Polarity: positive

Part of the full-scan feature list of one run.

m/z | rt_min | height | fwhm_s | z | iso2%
219.898 | 3.80 | 3.2e3 | 58 | - | -
204.174 | 3.81 | 5.2e3 | 2 | - | -
440.260 | 3.81 | 3.2e3 | 12 | - | -
111.009 | 3.81 | 2.7e3 | 32 | - | -
282.903 | 3.82 | 3.9e3 | 30 | - | -
255.010 | 3.82 | 3.4e3 | 14 | - | -
218.974 | 3.83 | 4.2e3 | 9 | - | -
229.139 | 3.83 | 3.0e3 | 3 | - | -
315.176 | 3.83 | 4.3e3 | 4 | - | -
289.926 | 3.83 | 2.4e3 | 2 | - | -
245.917 | 3.84 | 2.6e3 | 6 | - | -
218.151 | 3.84 | 6.0e3 | 3 | - | -
104.008 | 3.84 | 3.4e3 | 150 | - | -
129.978 | 3.85 | 4.7e3 | 236 | - | -
241.976 | 3.85 | 2.6e3 | 2 | - | -
344.872 | 3.85 | 3.3e3 | 15 | - | -
361.199 | 3.86 | 5.9e3 | 2 | - | -
389.248 | 3.86 | 3.4e3 | 4 | - | -
759.571 | 3.86 | 2.8e3 | 4 | - | -
778.417 | 3.86 | 3.2e3 | 3 | - | -
202.015 | 3.86 | 3.1e3 | 4 | - | -
648.684 | 3.86 | 2.7e3 | 3 | 3 | -
648.850 | 3.86 | 2.6e3 | 3 | - | -
353.230 | 3.87 | 4.1e3 | 3 | - | -
393.222 | 3.87 | 3.4e3 | 3 | - | -
236.999 | 3.87 | 5.5e3 | 10 | - | -
778.619 | 3.87 | 2.6e3 | 2 | - | -
399.769 | 3.88 | 4.0e3 | 27 | - | -
736.381 | 3.88 | 3.1e3 | 3 | - | -
714.716 | 3.88 | 4.9e3 | 2 | 3 | -
758.566 | 3.88 | 4.3e3 | 13 | - | -
278.024 | 3.88 | 3.1e3 | 3 | - | -
758.572 | 3.89 | 4.4e3 | 13 | - | -
290.945 | 3.89 | 4.1e3 | 112 | - | -
229.139 | 3.89 | 2.8e3 | 5 | - | -
219.896 | 3.89 | 3.2e3 | 8 | - | -
272.936 | 3.90 | 7.8e3 | 4 | - | -
236.070 | 3.90 | 2.5e3 | 18 | - | -
780.549 | 3.91 | 2.9e3 | 8 | - | -
759.571 | 3.91 | 2.6e3 | 3 | - | -
202.011 | 3.91 | 2.5e3 | 3 | - | -
760.584 | 3.93 | 1.2e4 | 25 | - | -
782.565 | 3.95 | 8.9e3 | 11 | 1 | -
762.592 | 3.95 | 2.5e3 | 3 | - | -
806.562 | 3.95 | 2.4e3 | 5 | - | -
761.588 | 3.96 | 5.7e3 | 14 | - | -
808.585 | 3.97 | 4.8e3 | 5 | 1 | -
787.600 | 3.97 | 3.3e3 | 10 | - | -
784.575 | 3.97 | 3.1e3 | 12 | - | -
272.933 | 3.98 | 7.3e3 | 4 | - | -
144.981 | 3.98 | 2.8e3 | 54 | - | -
786.600 | 3.99 | 6.6e3 | 19 | - | -
412.777 | 3.99 | 2.5e3 | 26 | - | -
257.975 | 3.99 | 3.6e3 | 7 | - | -
721.383 | 4.00 | 4.1e3 | 3 | - | -
316.054 | 4.01 | 1.4e4 | 2 | - | -
318.876 | 4.01 | 1.0e4 | 2 | - | -
229.140 | 4.01 | 4.1e3 | 29 | - | -
273.955 | 4.02 | 3.6e3 | 4 | - | -
237.002 | 4.03 | 4.9e3 | 4 | - | -
278.024 | 4.03 | 2.9e3 | 6 | - | -
202.011 | 4.03 | 2.5e3 | 2 | - | -
219.899 | 4.04 | 3.3e3 | 6 | - | -
126.994 | 4.05 | 4.0e3 | 3 | - | -
787.595 | 4.05 | 2.5e3 | 7 | - | -
761.591 | 4.05 | 4.2e3 | 4 | 1 | -
218.151 | 4.06 | 5.7e3 | 21 | - | -
783.572 | 4.07 | 2.4e3 | 3 | - | -
512.197 | 4.08 | 3.0e3 | 16 | - | -
344.878 | 4.08 | 2.4e3 | 2 | - | -
257.975 | 4.09 | 3.4e3 | 6 | - | -
147.037 | 4.10 | 3.4e3 | 4 | - | -
278.024 | 4.11 | 2.6e3 | 2 | - | -
126.996 | 4.12 | 4.1e3 | 2 | - | -
296.116 | 4.13 | 8.6e3 | 2 | 1 | -
148.560 | 4.13 | 2.4e3 | 1 | - | -
366.138 | 4.13 | 3.3e3 | 17 | - | -
279.089 | 4.14 | 7.9e3 | 4 | - | -
299.109 | 4.14 | 7.6e3 | 3 | - | -
758.577 | 4.14 | 2.5e3 | 3 | - | -
218.974 | 4.16 | 3.3e3 | 5 | - | -
375.234 | 4.17 | 5.3e3 | 3 | - | -
273.955 | 4.19 | 3.2e3 | 2 | - | -
213.146 | 4.20 | 6.4e3 | 2 | - | -
357.136 | 4.20 | 4.3e3 | 4 | - | -
236.999 | 4.21 | 5.2e3 | 25 | - | -
126.990 | 4.21 | 4.1e3 | 2 | - | -
487.153 | 4.21 | 3.5e3 | 2 | - | -
266.170 | 4.22 | 4.8e3 | 2 | - | -
71.952 | 4.22 | 2.7e3 | 58 | - | -
261.110 | 4.23 | 7.9e3 | 2 | - | -
307.181 | 4.24 | 3.6e3 | 3 | - | -
257.979 | 4.24 | 3.2e3 | 2 | - | -
216.950 | 4.24 | 2.7e3 | 11 | - | -
373.219 | 4.24 | 2.6e3 | 4 | - | -
282.903 | 4.25 | 3.7e3 | 8 | - | -
219.899 | 4.25 | 3.6e3 | 14 | - | -
356.071 | 4.25 | 3.0e3 | 3 | - | -
929.224 | 4.27 | 3.5e3 | 3 | - | -
314.134 | 4.27 | 3.0e3 | 2 | - | -
290.075 | 4.27 | 1.0e4 | 4 | 1 | -
257.975 | 4.27 | 3.4e3 | 2 | - | -
483.139 | 4.27 | 2.7e3 | 3 | - | -
206.069 | 4.28 | 4.2e3 | 2 | - | -
197.063 | 4.28 | 3.0e3 | 1 | - | -
472.135 | 4.28 | 2.7e3 | 2 | - | -
217.578 | 4.28 | 5.5e3 | 2 | - | -
439.156 | 4.28 | 4.7e3 | 3 | - | -
929.039 | 4.28 | 3.4e3 | 3 | - | -
256.958 | 4.28 | 2.9e3 | 4 | - | -
202.216 | 4.29 | 8.0e3 | 2 | - | -
292.073 | 4.29 | 4.6e3 | 3 | - | -
218.974 | 4.29 | 3.2e3 | 2 | - | -
177.950 | 4.30 | 5.0e3 | 22 | - | -
218.151 | 4.31 | 5.4e3 | 2 | - | -
245.138 | 4.31 | 3.3e3 | 2 | - | -
358.256 | 4.31 | 3.3e3 | 2 | - | -
353.229 | 4.31 | 3.0e3 | 3 | - | -
163.074 | 4.32 | 3.7e3 | 3 | - | -
219.896 | 4.33 | 3.6e3 | 5 | - | -
126.990 | 4.34 | 4.9e3 | 4 | - | -
282.907 | 4.34 | 3.4e3 | 3 | - | -
262.236 | 4.35 | 1.2e4 | 2 | - | -
249.918 | 4.35 | 2.8e3 | 8 | - | -
218.148 | 4.36 | 5.3e3 | 5 | - | -
202.013 | 4.36 | 2.6e3 | 29 | - | -
126.994 | 4.36 | 5.1e3 | 3 | - | -
255.010 | 4.36 | 3.4e3 | 18 | - | -
225.911 | 4.37 | 2.9e3 | 3 | - | -
430.295 | 4.38 | 3.6e3 | 2 | - | -
412.284 | 4.38 | 5.1e3 | 2 | - | -
282.903 | 4.38 | 3.4e3 | 3 | - | -
115.961 | 4.39 | 4.2e3 | 19 | - | -
245.135 | 4.39 | 6.9e3 | 2 | - | -
585.271 | 4.40 | 1.4e4 | 2 | 1 | -
255.945 | 4.40 | 1.2e4 | 5 | - | -
163.075 | 4.40 | 4.8e3 | 3 | - | -
323.079 | 4.40 | 3.9e3 | 3 | - | -
687.646 | 4.40 | 2.9e3 | 2 | - | -
273.951 | 4.40 | 3.3e3 | 5 | - | -
627.536 | 4.40 | 2.5e3 | 11 | - | -
246.151 | 4.41 | 1.3e4 | 4 | - | -
216.098 | 4.41 | 5.3e3 | 3 | - | -
282.907 | 4.42 | 4.1e3 | 4 | - | -
272.933 | 4.42 | 8.3e3 | 25 | - | -
171.991 | 4.42 | 2.8e3 | 117 | - | -
181.086 | 4.43 | 8.6e3 | 2 | - | -
210.184 | 4.43 | 4.5e3 | 3 | - | -
217.104 | 4.43 | 2.5e3 | 15 | - | -
272.936 | 4.46 | 8.2e3 | 6 | - | -
219.896 | 4.46 | 3.8e3 | 3 | - | -
218.974 | 4.46 | 3.5e3 | 3 | - | -
282.903 | 4.48 | 3.7e3 | 4 | - | -
257.975 | 4.48 | 3.4e3 | 2 | - | -
104.008 | 4.48 | 3.4e3 | 10 | - | -
218.977 | 4.48 | 3.3e3 | 2 | - | -
278.027 | 4.49 | 2.8e3 | 3 | - | -
192.138 | 4.51 | 3.0e3 | 3 | - | -
188.919 | 4.51 | 1.5e4 | 1 | - | -
316.053 | 4.51 | 1.3e4 | 2 | - | -
101.950 | 4.51 | 1.2e4 | 6 | - | -
318.875 | 4.51 | 1.1e4 | 2 | - | -
231.907 | 4.51 | 1.0e4 | 139 | - | -
273.954 | 4.51 | 9.0e3 | 4 | - | -
280.094 | 4.51 | 6.9e3 | 2 | - | -
100.110 | 4.51 | 5.6e3 | 1 | - | -
77.038 | 4.51 | 4.8e3 | 2 | - | -
192.939 | 4.51 | 3.8e3 | 3 | - | -
218.148 | 4.52 | 5.6e3 | 7 | - | -
353.146 | 4.52 | 3.7e3 | 3 | - | -
255.942 | 4.53 | 1.3e4 | 14 | - | -
126.990 | 4.53 | 5.5e3 | 46 | - | -
229.139 | 4.53 | 3.6e3 | 5 | - | -
112.005 | 4.53 | 3.1e3 | 83 | - | -
181.122 | 4.53 | 3.8e3 | 3 | - | -
266.090 | 4.54 | 2.4e3 | 2 | - | -
278.024 | 4.54 | 3.1e3 | 4 | - | -
557.219 | 4.56 | 6.9e3 | 3 | 1 | -
552.264 | 4.57 | 2.8e3 | 2 | - | -
273.951 | 4.57 | 3.6e3 | 7 | - | -
255.010 | 4.57 | 3.3e3 | 10 | - | -
613.302 | 4.58 | 4.0e3 | 2 | 1 | -
256.954 | 4.58 | 3.8e3 | 5 | - | -
218.974 | 4.59 | 3.3e3 | 4 | - | -
287.173 | 4.60 | 7.1e3 | 3 | 1 | -
272.933 | 4.61 | 8.5e3 | 7 | - | -
218.148 | 4.61 | 5.8e3 | 6 | - | -
261.110 | 4.61 | 4.2e3 | 3 | - | -
249.918 | 4.61 | 2.8e3 | 15 | - | -
367.135 | 4.62 | 6.7e3 | 2 | - | -
229.139 | 4.64 | 3.8e3 | 13 | - | -
103.954 | 4.64 | 3.3e3 | 2 | - | -
273.955 | 4.64 | 3.8e3 | 6 | - | -
250.177 | 4.65 | 1.4e4 | 7 | - | -
599.284 | 4.66 | 3.5e3 | 3 | 1 | -
242.107 | 4.66 | 2.9e3 | 2 | - | -
301.073 | 4.66 | 4.4e3 | 50 | - | -
279.092 | 4.67 | 1.1e4 | 33 | - | -
278.027 | 4.67 | 2.9e3 | 4 | - | -
256.958 | 4.67 | 3.3e3 | 1 | - | -
245.917 | 4.67 | 2.5e3 | 2 | - | -
272.936 | 4.68 | 8.7e3 | 8 | - | -
362.194 | 4.68 | 2.7e3 | 3 | - | -
229.142 | 4.68 | 3.1e3 | 2 | - | -
760.581 | 4.69 | 5.4e3 | 36 | - | -
341.194 | 4.69 | 3.1e3 | 2 | - | -
255.942 | 4.69 | 1.2e4 | 11 | - | -
204.888 | 4.69 | 3.0e3 | 197 | - | -
271.188 | 4.70 | 1.1e4 | 3 | - | -
365.168 | 4.70 | 2.9e3 | 1 | - | -
257.975 | 4.70 | 3.2e3 | 2 | - | -
104.008 | 4.71 | 3.3e3 | 6 | - | -
975.339 | 4.71 | 2.4e3 | 3 | - | -
325.025 | 4.72 | 2.6e3 | 3 | - | -
223.063 | 4.72 | 4.9e3 | 3 | - | -
583.253 | 4.74 | 7.0e3 | 2 | 1 | -
273.951 | 4.74 | 3.7e3 | 9 | - | -
111.009 | 4.74 | 2.7e3 | 36 | - | -
584.254 | 4.74 | 2.7e3 | 3 | - | -
177.950 | 4.75 | 4.6e3 | 18 | - | -
115.963 | 4.75 | 4.6e3 | 3 | - | -
255.010 | 4.75 | 3.5e3 | 13 | - | -
156.040 | 4.75 | 9.5e3 | 317 | - | -
236.999 | 4.75 | 5.4e3 | 16 | - | -
278.024 | 4.75 | 3.2e3 | 5 | - | -
257.975 | 4.76 | 3.3e3 | 2 | - | -
218.971 | 4.76 | 3.2e3 | 5 | - | -
786.600 | 4.76 | 2.9e3 | 15 | - | -
236.073 | 4.76 | 2.6e3 | 8 | - | -
249.918 | 4.76 | 2.7e3 | 7 | - | -
141.000 | 4.77 | 1.0e4 | 30 | - | -
206.190 | 4.77 | 2.9e3 | 3 | - | -
359.289 | 4.78 | 4.7e3 | 2 | - | -
215.093 | 4.78 | 5.1e3 | 52 | - | -
278.024 | 4.78 | 2.9e3 | 7 | - | -
218.151 | 4.79 | 5.0e3 | 2 | - | -
260.169 | 4.79 | 3.7e3 | 3 | - | -
56.966 | 4.79 | 3.5e3 | 106 | - | -
224.020 | 4.81 | 3.1e3 | 3 | - | -
202.015 | 4.81 | 2.5e3 | 3 | - | -
257.975 | 4.81 | 3.6e3 | 11 | - | -
261.110 | 4.81 | 3.2e3 | 3 | - | -
218.974 | 4.82 | 3.4e3 | 3 | - | -
171.991 | 4.82 | 2.6e3 | 44 | - | -
144.981 | 4.82 | 4.1e3 | 38 | - | -
353.156 | 4.83 | 6.3e3 | 3 | - | -
633.260 | 4.83 | 2.8e3 | 3 | - | -
260.922 | 4.84 | 2.5e3 | 4 | - | -
115.960 | 4.84 | 4.7e3 | 16 | - | -
218.148 | 4.85 | 5.3e3 | 5 | - | -
309.130 | 4.86 | 1.5e4 | 3 | 1 | -
605.549 | 4.86 | 3.2e3 | 34 | - | -
272.936 | 4.86 | 8.2e3 | 4 | - | -
365.275 | 4.86 | 4.1e3 | 3 | - | -
240.232 | 4.86 | 3.1e3 | 5 | - | -
272.933 | 4.87 | 8.8e3 | 14 | - | -
343.292 | 4.87 | 2.5e3 | 3 | - | -
217.104 | 4.88 | 2.8e3 | 4 | - | -
218.977 | 4.89 | 3.2e3 | 3 | - | -
215.924 | 4.89 | 2.5e3 | 33 | - | -
274.446 | 4.89 | 1.5e4 | 2 | - | -
350.138 | 4.89 | 3.9e3 | 3 | - | -
249.918 | 4.89 | 2.8e3 | 4 | - | -
256.263 | 4.89 | 2.7e3 | 2 | - | -
245.917 | 4.90 | 2.6e3 | 7 | - | -
273.951 | 4.90 | 3.5e3 | 7 | - | -
171.138 | 4.90 | 3.3e3 | 3 | - | -
255.945 | 4.91 | 1.2e4 | 2 | - | -
414.298 | 4.91 | 2.6e3 | 3 | - | -
301.285 | 4.91 | 2.8e3 | 3 | - | -
231.253 | 4.92 | 3.5e3 | 3 | - | -
318.300 | 4.92 | 2.9e3 | 2 | - | -
282.903 | 4.93 | 4.1e3 | 15 | - | -
288.291 | 4.93 | 3.7e3 | 2 | - | -
278.027 | 4.93 | 2.9e3 | 3 | - | -
278.024 | 4.93 | 3.0e3 | 5 | - | -
255.942 | 4.94 | 1.3e4 | 5 | - | -
202.013 | 4.94 | 2.4e3 | 39 | - | -
218.148 | 4.95 | 5.4e3 | 4 | - | -
261.110 | 4.95 | 2.7e3 | 2 | - | -
344.216 | 4.96 | 5.5e3 | 3 | 1 | -
256.954 | 4.96 | 4.0e3 | 16 | - | -
218.977 | 4.96 | 3.0e3 | 3 | - | -
385.303 | 4.98 | 5.6e3 | 3 | 1 | -
245.077 | 4.98 | 7.0e3 | 3 | - | -
149.022 | 4.98 | 3.3e3 | 2 | - | -
786.603 | 4.98 | 2.7e3 | 4 | - | -
255.010 | 4.99 | 3.3e3 | 21 | - | -
288.254 | 5.01 | 3.2e3 | 2 | - | -
249.918 | 5.01 | 2.7e3 | 2 | - | -
188.919 | 5.01 | 1.5e4 | 2 | - | -
316.053 | 5.01 | 1.4e4 | 2 | - | -
318.879 | 5.01 | 1.3e4 | 2 | - | -
151.034 | 5.01 | 1.0e4 | 113 | - | -
100.111 | 5.01 | 5.9e3 | 1 | - | -
77.037 | 5.01 | 5.2e3 | 1 | - | -
280.094 | 5.01 | 4.9e3 | 3 | - | -
273.952 | 5.01 | 4.6e3 | 10 | - | -
192.938 | 5.01 | 4.0e3 | 2 | - | -
229.142 | 5.01 | 4.0e3 | 5 | - | -
216.947 | 5.01 | 3.1e3 | 6 | - | -
279.911 | 5.01 | 2.8e3 | 4 | - | -
154.004 | 5.02 | 3.2e3 | 34 | - | -
169.977 | 5.02 | 2.8e3 | 222 | - | -
112.005 | 5.02 | 2.7e3 | 90 | - | -
239.966 | 5.02 | 8.9e3 | 258 | - | -
254.246 | 5.02 | 4.1e3 | 3 | - | -
255.945 | 5.03 | 1.4e4 | 5 | - | -
177.951 | 5.03 | 4.9e3 | 25 | - | -
158.960 | 5.03 | 1.2e4 | 171 | - | -
229.139 | 5.03 | 3.9e3 | 16 | - | -
260.235 | 5.03 | 3.5e3 | 3 | - | -
245.917 | 5.03 | 2.5e3 | 6 | - | -
219.899 | 5.04 | 3.9e3 | 8 | - | -
111.009 | 5.04 | 2.8e3 | 77 | - | -
200.235 | 5.05 | 5.1e3 | 3 | - | -
257.972 | 5.05 | 3.2e3 | 3 | - | -
140.998 | 5.06 | 9.5e3 | 4 | - | -
208.943 | 5.08 | 7.1e3 | 175 | - | -
237.002 | 5.08 | 5.1e3 | 3 | - | -
288.287 | 5.08 | 1.6e4 | 3 | 1 | -
443.232 | 5.08 | 4.0e3 | 3 | 1 | -
256.954 | 5.09 | 3.7e3 | 3 | - | -
216.947 | 5.09 | 2.5e3 | 2 | - | -
318.104 | 5.10 | 8.9e3 | 3 | 1 | 48
218.151 | 5.10 | 6.1e3 | 15 | - | -
217.104 | 5.10 | 2.9e3 | 2 | - | -
535.206 | 5.11 | 1.2e4 | 2 | 1 | 107
605.552 | 5.12 | 3.7e3 | 9 | - | -
278.024 | 5.12 | 2.6e3 | 3 | - | -
627.528 | 5.12 | 3.0e3 | 3 | - | -
272.936 | 5.13 | 8.1e3 | 2 | - | -
216.947 | 5.14 | 2.5e3 | 2 | - | -
214.250 | 5.15 | 6.7e3 | 3 | - | -
176.553 | 5.15 | 4.2e3 | 57 | - | -
218.977 | 5.15 | 3.4e3 | 11 | - | -
350.987 | 5.16 | 6.7e3 | 4 | - | -
348.987 | 5.17 | 7.2e3 | 4 | - | -
329.005 | 5.17 | 3.7e3 | 3 | - | -
251.000 | 5.17 | 3.6e3 | 4 | - | -
327.008 | 5.17 | 3.4e3 | 4 | - | -
273.955 | 5.17 | 3.4e3 | 5 | - | -
256.299 | 5.18 | 7.2e3 | 2 | 1 | -
125.083 | 5.18 | 2.7e3 | 5 | - | -
73.531 | 5.19 | 5.0e3 | 187 | - | -
327.177 | 5.19 | 3.4e3 | 3 | - | -
282.903 | 5.19 | 4.4e3 | 12 | - | -
169.045 | 5.19 | 2.8e3 | 67 | - | -
419.242 | 5.20 | 4.6e3 | 3 | 1 | -
125.087 | 5.20 | 2.9e3 | 4 | - | -
219.899 | 5.20 | 3.5e3 | 3 | - | -
228.267 | 5.21 | 6.0e3 | 3 | - | -
256.954 | 5.21 | 4.2e3 | 9 | - | -
298.045 | 5.21 | 2.4e3 | 3 | - | -
165.988 | 5.21 | 2.7e3 | 27 | - | -
231.907 | 5.22 | 6.8e3 | 18 | - | -
249.918 | 5.22 | 3.0e3 | 17 | - | -
278.024 | 5.22 | 2.7e3 | 5 | - | -
255.942 | 5.22 | 1.2e4 | 11 | - | -
261.110 | 5.23 | 2.6e3 | 7 | - | -
597.265 | 5.23 | 2.6e3 | 4 | 1 | -
147.035 | 5.24 | 4.5e3 | 27 | - | -
216.947 | 5.24 | 2.8e3 | 6 | - | -
605.545 | 5.25 | 3.6e3 | 9 | - | -
257.975 | 5.25 | 3.1e3 | 9 | - | -
255.945 | 5.25 | 1.2e4 | 3 | - | -
273.951 | 5.25 | 3.3e3 | 6 | - | -
238.216 | 5.27 | 5.8e3 | 3 | - | -
260.235 | 5.27 | 2.6e3 | 3 | - | -
117.958 | 5.27 | 2.4e3 | 48 | - | -
219.899 | 5.28 | 4.1e3 | 7 | - | -
218.151 | 5.28 | 5.3e3 | 6 | - | -
255.010 | 5.28 | 3.1e3 | 15 | - | -
126.990 | 5.29 | 5.2e3 | 9 | - | -
445.363 | 5.29 | 2.5e3 | 3 | - | -
215.092 | 5.30 | 5.2e3 | 10 | - | -
278.027 | 5.30 | 2.9e3 | 8 | - | -
344.871 | 5.30 | 2.8e3 | 5 | - | -
229.139 | 5.32 | 3.6e3 | 3 | - | -
174.127 | 5.32 | 1.3e4 | 3 | 1 | -
369.309 | 5.32 | 4.3e3 | 3 | 1 | -
218.971 | 5.32 | 2.7e3 | 2 | - | -
137.986 | 5.33 | 2.5e3 | 83 | - | -
237.002 | 5.33 | 5.0e3 | 4 | - | -
209.189 | 5.33 | 2.9e3 | 5 | - | -
324.233 | 5.33 | 2.8e3 | 3 | - | -
255.945 | 5.34 | 1.2e4 | 8 | - | -
168.029 | 5.34 | 5.6e3 | 2 | - | -
242.282 | 5.34 | 2.6e3 | 5 | - | -
239.161 | 5.35 | 3.0e3 | 3 | - | -
218.148 | 5.36 | 5.2e3 | 16 | - | -
177.951 | 5.36 | 4.1e3 | 20 | - | -
453.173 | 5.36 | 3.8e3 | 3 | - | -
344.877 | 5.36 | 2.9e3 | 9 | - | -
218.977 | 5.37 | 3.1e3 | 3 | - | -
278.024 | 5.37 | 2.8e3 | 3 | - | -
125.083 | 5.38 | 3.1e3 | 9 | - | -
279.092 | 5.38 | 7.8e3 | 3 | - | -
301.073 | 5.38 | 3.4e3 | 5 | - | -
358.292 | 5.40 | 4.1e3 | 3 | - | -
